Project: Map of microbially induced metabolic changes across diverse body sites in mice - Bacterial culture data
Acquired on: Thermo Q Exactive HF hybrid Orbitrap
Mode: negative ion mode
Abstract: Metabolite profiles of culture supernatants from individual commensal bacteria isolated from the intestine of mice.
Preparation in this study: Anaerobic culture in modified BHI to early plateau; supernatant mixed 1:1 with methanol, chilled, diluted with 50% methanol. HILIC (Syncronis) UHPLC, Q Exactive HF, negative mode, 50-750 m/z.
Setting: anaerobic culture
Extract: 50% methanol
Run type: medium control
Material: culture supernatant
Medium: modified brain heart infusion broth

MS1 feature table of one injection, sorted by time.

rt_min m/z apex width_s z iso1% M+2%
7.51 153.031 2.8e4 4 - - -
7.51 333.105 1.2e4 4 - - -
7.51 469.115 1.1e4 6 - - -
7.51 181.071 1.0e4 15 - - -
7.52 245.095 2.3e4 5 1 13 -
7.53 136.862 4.4e4 26 - - -
7.53 144.977 1.1e4 25 - - -
7.53 457.192 1.1e4 5 - - -
7.55 166.054 8.2e4 72 1 5 -
7.55 373.004 4.9e4 3 - - -
7.55 284.098 4.7e4 32 1 11 -
7.55 372.212 3.2e4 8 1 16 -
7.55 111.020 3.1e4 5 - - -
7.55 113.024 1.0e4 9 - - -
7.56 304.132 2.1e4 5 - - -
7.56 123.911 1.2e4 26 - - -
7.56 298.176 1.1e4 5 - - -
7.56 585.302 1.0e4 5 1 41 -
7.57 291.145 4.0e4 4 - - -
7.57 337.150 3.0e4 4 1 20 -
7.57 210.124 2.1e4 4 - - -
7.58 328.044 9.9e4 4 1 11 -
7.58 392.181 3.0e4 4 1 21 -
7.58 749.348 3.0e4 23 - - -
7.58 396.031 1.5e4 3 - - -
7.60 249.807 6.6e4 20 - - -
7.60 193.072 3.3e4 5 - - -
7.61 561.276 2.2e4 3 - - -
7.61 554.231 1.7e4 8 - - -
7.62 210.087 2.0e4 5 - - -
7.62 588.895 1.2e4 11 - - -
7.63 265.118 8.3e4 5 1 14 -
7.63 112.963 7.0e4 2 - - -
7.63 284.098 3.7e4 36 - - -
7.63 520.908 2.0e4 12 - - -
7.63 123.911 1.7e4 8 - - -
7.63 429.233 1.5e4 5 1 21 -
7.63 470.223 1.3e4 11 1 23 -
7.63 409.244 1.2e4 8 - - -
7.63 333.105 1.1e4 4 - - -
7.65 113.007 6.7e4 11 - - -
7.65 272.160 6.0e4 4 1 12 -
7.65 452.921 3.5e4 12 - - -
7.65 468.894 1.7e4 11 - - -
7.65 181.976 1.4e4 14 - - -
7.65 536.882 1.2e4 12 - - -
7.65 591.237 1.1e4 6 - - -
7.66 516.247 7.7e4 5 1 21 5
7.66 523.250 7.6e4 6 1 24 -
7.66 112.963 4.0e4 5 - - -
7.66 628.261 2.9e4 5 1 29 -
7.66 184.072 2.2e4 7 - - -
7.67 384.934 7.0e4 12 1 6 -
7.67 112.963 6.0e4 11 - - -
7.67 257.077 5.5e4 5 1 12 -
7.67 113.008 4.4e4 3 - - -
7.67 400.907 1.9e4 14 3 90 -
7.67 586.285 1.8e4 5 1 38 -
7.67 114.055 1.8e4 5 - - -
7.67 182.043 1.3e4 5 - - -
7.67 621.215 1.2e4 11 1 36 -
7.67 350.170 1.1e4 8 - - -
7.67 112.977 1.1e4 4 - - -
7.68 94.990 1.5e4 4 - - -
7.70 553.228 7.7e4 14 1 30 5
7.70 226.130 4.3e4 4 - - -
7.70 286.092 3.7e4 4 1 16 -
7.70 357.213 3.4e4 5 1 17 -
7.70 302.171 2.6e4 8 1 12 -
7.70 629.328 1.2e4 5 1 31 -
7.71 271.069 1.1e4 5 - - -
7.72 274.118 4.0e4 4 1 15 -
7.72 323.082 3.4e4 5 - - -
7.72 344.181 3.1e4 10 - - -
7.72 397.205 1.2e4 3 - - -
7.72 387.223 1.2e4 9 1 22 -
7.72 391.069 1.1e4 5 - - -
7.74 219.080 9.7e4 4 1 10 4
7.74 156.077 6.4e4 4 - - -
7.74 657.323 3.1e4 14 1 33 -
7.74 447.223 2.0e4 6 1 27 -
7.74 287.067 1.4e4 4 - - -
7.74 371.228 1.3e4 8 - - -
7.74 112.993 1.2e4 8 - - -
7.74 618.258 1.1e4 11 1 33 -
7.75 284.160 6.8e4 5 1 12 -
7.75 215.066 6.3e4 5 1 8 -
7.75 289.079 6.1e4 4 1 11 -
7.75 461.271 3.9e4 4 - - -
7.75 470.187 3.6e4 5 1 24 -
7.75 359.132 1.7e4 4 - - -
7.75 112.977 1.0e4 10 - - -
7.76 243.061 4.3e4 5 1 10 -
7.76 113.008 3.7e4 5 - - -
7.76 588.196 3.3e4 3 1 28 -
7.76 312.116 2.3e4 5 - - -
7.76 328.186 2.3e4 5 1 20 -
7.76 193.072 1.9e4 5 - - -
7.76 353.093 1.9e4 7 - - -
7.76 237.098 1.8e4 5 - - -
7.76 332.138 1.3e4 5 - - -
7.77 299.121 1.0e5 8 1 9 -
7.77 277.118 9.3e4 4 1 12 -
7.77 228.098 3.3e4 5 - - -
7.77 309.132 3.1e4 5 1 12 28
7.77 363.187 2.4e4 5 1 13 -
7.77 358.172 2.2e4 5 - - -
7.77 243.145 2.0e4 5 - - -
7.77 401.067 1.8e4 5 - - -
7.77 367.108 1.6e4 5 - - -
7.77 505.297 1.5e4 4 - - -
7.77 491.281 1.4e4 6 - - -
7.77 345.105 1.2e4 4 - - -
7.77 523.213 1.2e4 5 - - -
7.77 482.296 1.1e4 4 - - -
7.80 258.145 8.4e4 4 1 10 -
7.80 358.197 6.9e4 5 1 16 -
7.80 363.177 6.5e4 4 1 15 -
7.80 113.007 4.2e4 5 - - -
7.80 272.160 3.7e4 4 - - -
7.80 409.182 2.7e4 4 - - -
7.80 319.090 1.9e4 6 - - -
7.80 123.911 1.7e4 7 - - -
7.80 511.215 1.7e4 5 1 25 -
7.80 408.176 1.4e4 4 - - -
7.80 326.132 1.1e4 3 - - -
7.80 378.165 1.1e4 4 - - -
7.81 304.129 2.0e4 5 1 17 -
7.81 615.312 1.8e4 7 1 32 -
7.81 373.207 1.2e4 11 - - -
7.82 278.113 2.8e4 4 - - -
7.84 495.187 8.7e4 5 1 20 -
7.84 287.067 8.0e4 4 1 8 -
7.84 357.213 2.6e4 4 1 14 -
7.84 173.092 2.1e4 5 - - -
7.84 366.163 2.1e4 4 - - -
7.84 215.103 1.5e4 8 - - -
7.85 323.082 4.5e4 4 1 13 -
7.85 383.228 2.4e4 15 1 20 -
7.85 143.118 2.3e4 3 - - -
7.85 188.105 2.0e4 4 - - -
7.85 271.069 1.9e4 4 - - -
7.85 384.173 1.7e4 4 - - -
7.85 563.174 1.4e4 5 1 21 -
7.85 397.205 1.3e4 3 - - -
7.85 391.069 1.1e4 4 - - -
7.86 161.045 5.3e4 13 1 6 -
7.86 455.100 4.7e4 6 - - -
7.86 388.116 4.5e4 5 1 17 -
7.86 314.134 2.1e4 6 1 12 -
7.86 358.124 1.5e4 5 - - -
7.87 540.229 1.4e4 4 - - -
7.87 260.103 1.3e4 3 - - -
7.89 279.097 4.2e4 4 - - -
7.89 228.798 2.0e4 18 - - -
7.90 121.913 4.7e4 28 - - -
7.90 401.128 4.0e4 17 - - -
7.90 531.258 1.7e4 3 - - -
7.90 336.155 1.7e4 6 - - -
7.90 415.218 1.6e4 6 1 20 -
7.90 316.132 1.5e4 5 - - -
7.90 277.118 1.3e4 4 - - -
7.91 643.310 6.3e4 5 1 27 -
7.91 226.801 5.5e4 15 - - -
7.91 281.110 4.7e4 3 1 13 -
7.91 112.963 3.4e4 17 - - -
7.91 317.077 1.6e4 3 - - -
7.91 349.098 1.1e4 3 - - -
7.91 315.166 1.1e4 3 - - -
7.92 292.129 2.4e4 4 - - -
7.92 316.113 2.4e4 4 - - -
7.92 356.181 1.7e4 6 - - -
7.92 486.255 1.3e4 4 - - -
7.92 387.223 1.1e4 4 - - -
7.92 439.218 1.1e4 8 - - -
7.94 324.080 2.6e4 5 1 12 -
7.94 98.906 2.4e4 17 - - -
7.94 273.087 1.5e4 5 - - -
7.94 408.176 1.4e4 3 - - -
7.94 327.129 1.2e4 4 - - -
7.95 293.113 8.6e4 4 1 12 -
7.95 512.270 6.3e4 5 1 22 -
7.95 98.972 3.2e4 37 - - -
7.95 226.799 2.8e4 19 - - -
7.95 343.197 2.1e4 5 - - -
7.95 123.911 2.0e4 11 - - -
7.95 644.339 1.6e4 5 1 37 -
7.95 421.207 1.3e4 3 - - -
7.95 444.244 1.1e4 3 - - -
7.96 134.865 8.1e4 14 - - -
7.96 136.862 5.7e4 13 - - -
7.96 270.145 5.3e4 4 1 14 -
7.96 468.280 4.1e4 8 1 23 -
7.96 357.213 3.5e4 3 - - -
7.96 136.861 1.8e4 9 - - -
7.96 346.143 1.7e4 5 - - -
7.96 715.276 1.7e4 2 - - -
7.96 326.132 1.4e4 3 - - -
7.96 292.139 1.3e4 45 1 19 -
7.96 370.158 1.1e4 3 - - -
7.98 602.281 6.5e4 10 1 30 -
7.98 687.417 5.9e4 8 1 34 8
7.98 400.218 5.4e4 3 1 19 -
7.98 260.103 2.8e4 3 - - -
7.98 320.127 1.8e4 3 - - -
7.98 319.090 1.8e4 4 - - -
7.98 146.082 1.1e4 6 - - -
7.98 672.333 1.0e4 14 - - -
7.99 242.077 6.9e4 5 1 8 -
7.99 626.313 5.8e4 3 - - -
7.99 206.102 4.2e4 6 - - -
7.99 314.171 4.2e4 3 1 16 -
7.99 544.242 3.8e4 4 1 23 -
7.99 378.176 3.5e4 3 1 18 -
7.99 212.114 2.1e4 3 - - -
7.99 129.103 1.7e4 2 - - -
7.99 313.100 1.6e4 3 - - -
7.99 408.080 1.5e4 23 - - -
7.99 313.114 1.1e4 4 - - -
7.99 303.166 1.1e4 5 - - -
8.00 314.132 2.4e4 3 - - -
8.00 400.168 1.6e4 3 - - -
8.00 322.139 1.5e4 8 - - -
8.01 244.129 9.2e4 4 - - -
8.01 672.234 1.3e4 4 1 31 -
8.03 230.113 6.0e4 4 - - -
8.03 358.158 3.7e4 4 - - -
8.03 230.063 3.1e4 4 - - -
8.03 284.160 2.3e4 4 - - -
8.03 254.025 2.0e4 4 - - -
8.03 413.239 1.7e4 10 - - -
8.03 158.043 1.5e4 4 - - -
8.03 386.119 1.4e4 3 - - -
8.03 202.011 1.4e4 4 - - -
8.03 219.123 1.4e4 5 - - -
8.03 515.207 1.3e4 4 - - -
8.04 74.024 9.7e4 4 - - -
8.04 341.107 8.3e4 4 1 15 -
8.04 223.083 7.6e4 4 1 5 -
8.04 377.084 6.2e4 4 - - -
8.04 343.197 6.1e4 3 1 17 -
8.04 385.207 5.9e4 6 1 12 -
8.04 559.233 5.7e4 4 1 23 -
8.04 431.138 5.1e4 4 1 20 -
8.04 430.154 4.9e4 3 - - -
8.04 630.296 4.8e4 2 - - -
8.04 290.113 4.0e4 4 - - -
8.04 357.213 3.5e4 3 - - -
8.04 193.072 3.3e4 4 - - -
8.04 315.166 2.7e4 4 - - -
8.04 471.073 2.6e4 4 - - -
8.04 400.090 2.6e4 4 - - -
8.04 523.087 2.6e4 4 - - -
8.04 156.027 2.4e4 4 - - -
8.04 379.081 2.4e4 3 - - -
8.04 229.079 1.6e4 3 - - -
8.04 286.077 1.4e4 26 - - -
8.04 331.140 1.3e4 2 - - -
8.04 528.152 1.3e4 3 - - -
8.04 469.019 1.3e4 4 - - -
8.04 522.291 1.1e4 4 - - -
8.04 218.115 1.1e4 5 - - -
8.04 369.137 1.1e4 3 - - -
8.05 88.040 1.0e5 4 - - -
8.05 302.171 7.0e4 3 - - -
8.05 327.116 6.7e4 5 1 12 -
8.05 397.218 5.1e4 3 1 22 -
8.05 271.090 4.3e4 3 - - -
8.05 344.181 3.4e4 6 - - -
8.05 718.373 3.3e4 3 1 38 -
8.05 484.275 1.7e4 9 - - -
8.05 290.087 1.7e4 10 - - -
8.05 349.097 1.2e4 5 - - -
8.05 393.186 1.2e4 6 - - -
8.05 476.150 1.1e4 4 - - -
8.05 260.126 1.0e4 4 - - -
8.06 278.113 4.6e4 4 - - -
8.06 265.093 2.1e4 3 - - -
8.06 341.181 1.9e4 8 1 28 -
8.06 401.202 1.2e4 4 - - -
8.06 217.059 1.0e4 5 - - -
8.07 292.129 9.3e4 3 - - -
8.07 262.085 6.6e4 3 - - -
8.07 472.239 4.6e4 3 - - -
8.07 227.103 3.3e4 4 - - -
8.07 548.245 3.1e4 3 - - -
8.07 303.062 2.2e4 3 - - -
8.07 350.134 1.4e4 3 - - -
8.09 331.106 9.1e4 8 - - -
8.09 250.093 8.3e4 5 1 10 -
8.09 440.249 7.2e4 4 1 20 -
8.09 157.872 5.9e4 5 - - -
8.09 360.176 2.7e4 3 - - -
8.09 159.869 1.5e4 4 - - -
8.09 427.218 1.4e4 4 - - -
8.09 364.148 1.1e4 4 - - -
8.09 293.160 1.1e4 4 - - -
8.10 267.095 6.8e4 3 - - -
8.10 454.265 3.5e4 4 1 19 -
8.10 386.153 2.8e4 4 - - -
8.10 439.218 2.8e4 4 1 22 -
8.10 253.079 1.7e4 3 - - -
8.10 417.234 1.3e4 3 - - -
8.10 335.082 1.3e4 3 - - -
8.11 264.109 8.7e4 3 - - -
8.11 241.079 6.7e4 3 - - -
8.11 473.223 2.0e4 5 - - -
8.11 320.127 1.3e4 4 - - -
8.11 302.134 1.2e4 4 - - -
8.11 356.142 1.1e4 5 - - -
8.12 237.087 9.5e4 5 1 10 -
8.12 332.099 4.7e4 114 - - -
8.12 447.190 4.6e4 4 - - -
8.12 349.160 1.9e4 12 - - -
8.12 574.253 1.8e4 3 - - -
8.12 142.981 1.3e4 32 - - -
8.12 245.126 1.1e4 3 - - -
8.12 344.108 1.0e4 2 - - -
8.14 330.165 1.0e5 4 1 14 -
8.14 293.113 6.1e4 3 - - -
8.14 435.198 5.3e4 2 - - -
8.14 277.085 4.8e4 4 - - -
8.14 198.049 4.5e4 3 - - -
8.14 174.076 4.4e4 3 - - -
8.14 360.187 4.2e4 3 - - -
8.14 505.195 4.0e4 3 - - -
8.14 406.192 2.8e4 2 1 18 -
8.14 259.142 1.1e4 4 - - -
8.14 526.213 1.1e4 3 - - -
8.14 403.218 1.1e4 5 - - -
8.15 326.132 7.7e4 5 1 12 -
8.15 346.160 7.6e4 4 1 13 -
8.15 279.097 3.9e4 3 - - -
8.15 242.125 2.1e4 3 - - -
8.15 386.203 2.1e4 3 - - -
8.15 306.111 1.6e4 4 - - -
8.15 275.069 1.6e4 3 - - -
8.16 187.108 5.7e4 5 - - -
8.16 640.328 5.5e4 4 1 31 -
8.16 306.093 5.4e4 32 - - -
8.16 309.108 4.1e4 3 - - -
8.16 415.181 1.6e4 5 - - -
8.16 477.281 1.3e4 5 - - -
8.16 342.127 1.3e4 6 - - -
8.18 329.181 7.6e4 4 - - -
8.18 267.097 6.3e4 4 1 13 -
8.18 360.176 4.3e4 3 - - -
8.18 348.122 2.3e4 3 - - -
8.18 575.336 1.5e4 5 - - -
8.18 385.135 1.2e4 3 - - -
8.19 216.048 5.9e4 3 - - -
8.19 388.171 5.5e4 3 1 15 -
8.19 258.069 5.1e4 4 - - -
8.19 144.027 2.8e4 3 - - -
8.19 421.181 2.0e4 5 - - -
8.19 240.009 1.4e4 3 - - -
8.19 248.904 1.2e4 17 - - -
8.19 187.996 1.1e4 3 - - -
8.19 211.033 1.1e4 3 - - -
8.19 457.228 1.0e4 8 - - -
8.20 113.035 9.7e4 5 - - -
8.20 230.113 5.1e4 3 - - -
8.20 114.019 4.7e4 4 - - -
8.20 187.072 3.2e4 4 - - -
8.20 375.187 2.9e4 5 1 14 -
8.20 277.121 2.2e4 4 - - -
8.20 359.192 1.7e4 4 - - -
8.20 470.260 1.6e4 5 - - -
8.20 372.137 1.3e4 3 - - -
8.20 445.228 1.1e4 14 - - -
8.21 256.129 7.9e4 3 - - -
8.21 355.197 6.9e4 3 1 16 -
8.21 560.237 6.6e4 3 1 25 -
8.21 374.155 5.7e4 4 - - -
8.21 494.221 1.6e4 4 - - -
8.21 273.108 1.4e4 4 - - -
8.21 343.124 1.2e4 3 - - -
8.23 271.090 7.6e4 3 - - -
8.23 704.305 2.8e4 5 1 31 -
8.23 379.170 2.4e4 5 1 15 -
8.23 262.085 1.7e4 3 - - -
8.23 182.056 1.4e4 3 - - -
8.23 337.150 1.2e4 3 - - -
8.24 412.218 4.2e4 7 1 23 -
8.24 594.250 2.9e4 4 1 30 -
8.24 435.186 1.9e4 6 1 21 -
8.24 486.255 1.3e4 4 - - -
8.24 429.161 1.1e4 3 - - -
8.24 251.077 1.1e4 2 - - -
8.25 302.134 8.4e4 5 1 10 -
8.25 318.165 7.3e4 3 - - -
8.25 388.171 4.0e4 3 - - -
8.25 502.773 2.0e4 3 2 44 -
8.25 498.255 1.7e4 3 - - -
8.25 372.187 1.2e4 4 - - -
8.25 642.321 1.2e4 5 1 28 -
8.25 417.197 1.1e4 13 - - -
8.26 116.920 5.2e4 4 - - -
8.26 740.321 1.4e4 4 - - -
8.26 224.077 1.2e4 6 - - -
